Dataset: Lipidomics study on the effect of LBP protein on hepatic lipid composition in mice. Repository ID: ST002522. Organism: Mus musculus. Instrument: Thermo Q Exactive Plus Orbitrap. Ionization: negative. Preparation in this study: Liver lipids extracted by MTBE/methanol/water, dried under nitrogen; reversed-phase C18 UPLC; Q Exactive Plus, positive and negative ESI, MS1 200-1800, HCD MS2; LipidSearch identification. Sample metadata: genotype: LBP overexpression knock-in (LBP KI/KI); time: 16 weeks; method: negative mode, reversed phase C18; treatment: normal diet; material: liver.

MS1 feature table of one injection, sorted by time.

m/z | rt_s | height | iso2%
443.828 | 187 | 4.9e4 | -
596.275 | 187 | 4.7e4 | -
606.253 | 188 | 7.5e4 | -
815.228 | 188 | 5.7e4 | -
513.377 | 188 | 5.0e4 | -
747.241 | 188 | 5.0e4 | -
271.153 | 188 | 4.1e4 | -
565.284 | 188 | 3.9e4 | -
506.322 | 189 | 1.6e5 | -
578.343 | 191 | 7.5e4 | -
330.919 | 191 | 5.7e4 | -
582.815 | 192 | 4.6e4 | -
627.348 | 193 | 2.0e5 | -
502.856 | 193 | 6.4e4 | -
490.929 | 195 | 4.1e4 | -
612.831 | 195 | 4.0e4 | -
666.777 | 196 | 4.2e4 | -
685.138 | 197 | 3.9e4 | -
303.231 | 199 | 2.7e5 | -
692.447 | 201 | 6.7e4 | -
215.066 | 206 | 4.7e4 | -
458.860 | 206 | 4.6e4 | -
656.819 | 206 | 4.2e4 | -
734.763 | 206 | 3.9e4 | -
342.245 | 207 | 5.0e4 | -
294.883 | 207 | 3.8e4 | -
554.380 | 208 | 4.2e4 | -
477.301 | 210 | 4.2e4 | -
582.375 | 211 | 1.7e5 | -
455.247 | 211 | 4.4e4 | -
513.340 | 211 | 4.3e4 | -
463.286 | 212 | 1.3e5 | -
279.231 | 212 | 1.2e5 | -
464.312 | 215 | 8.8e4 | -
570.843 | 215 | 6.6e4 | -
680.818 | 218 | 3.9e4 | -
378.855 | 221 | 4.5e4 | -
527.356 | 221 | 4.0e4 | -
466.327 | 222 | 8.0e4 | -
214.992 | 222 | 4.0e4 | -
494.322 | 225 | 1.3e5 | -
232.913 | 225 | 5.5e4 | -
214.952 | 225 | 4.3e4 | -
243.945 | 225 | 4.1e4 | -
434.869 | 226 | 4.3e4 | -
722.458 | 228 | 1.6e5 | -
514.831 | 229 | 3.9e4 | -
553.455 | 231 | 8.4e4 | -
497.862 | 231 | 4.0e4 | -
635.362 | 233 | 7.9e4 | -
543.426 | 233 | 4.1e4 | -
414.887 | 234 | 6.7e4 | -
384.872 | 237 | 1.0e5 | -
638.830 | 238 | 6.5e4 | -
501.857 | 238 | 4.0e4 | -
301.540 | 243 | 4.1e4 | -
288.934 | 245 | 1.7e5 | -
316.885 | 245 | 1.1e5 | -
204.955 | 248 | 1.2e5 | -
372.899 | 249 | 2.7e5 | -
550.279 | 249 | 2.0e5 | -
601.276 | 249 | 1.3e5 | -
523.259 | 249 | 7.0e4 | -
595.259 | 249 | 5.9e4 | -
450.842 | 249 | 5.3e4 | -
560.817 | 249 | 4.5e4 | -
663.246 | 251 | 6.3e4 | -
654.804 | 251 | 5.4e4 | -
446.828 | 251 | 4.4e4 | -
731.233 | 251 | 4.3e4 | -
669.263 | 252 | 7.2e4 | -
602.280 | 253 | 4.6e4 | -
492.895 | 255 | 7.7e4 | -
664.377 | 255 | 6.3e4 | -
596.390 | 256 | 3.1e5 | -
227.163 | 256 | 4.3e4 | -
243.086 | 256 | 4.1e4 | -
248.898 | 259 | 1.7e5 | -
356.920 | 259 | 8.2e4 | -
328.902 | 259 | 4.5e4 | -
706.817 | 259 | 4.3e4 | -
319.887 | 260 | 5.1e4 | -
604.807 | 260 | 4.9e4 | -
214.950 | 260 | 4.7e4 | -
284.193 | 260 | 3.9e4 | -
316.034 | 260 | 3.9e4 | -
365.882 | 262 | 6.8e4 | -
264.871 | 262 | 3.8e4 | -
301.540 | 263 | 4.1e4 | -
249.806 | 264 | 6.5e4 | -
412.850 | 268 | 4.3e4 | -
508.337 | 270 | 1.4e5 | -
754.822 | 270 | 4.1e4 | -
576.861 | 271 | 1.8e5 | -
452.860 | 271 | 7.9e4 | -
734.763 | 271 | 5.3e4 | -
650.800 | 271 | 4.7e4 | -
446.844 | 271 | 4.6e4 | -
508.873 | 272 | 2.4e5 | -
524.845 | 272 | 2.2e5 | -
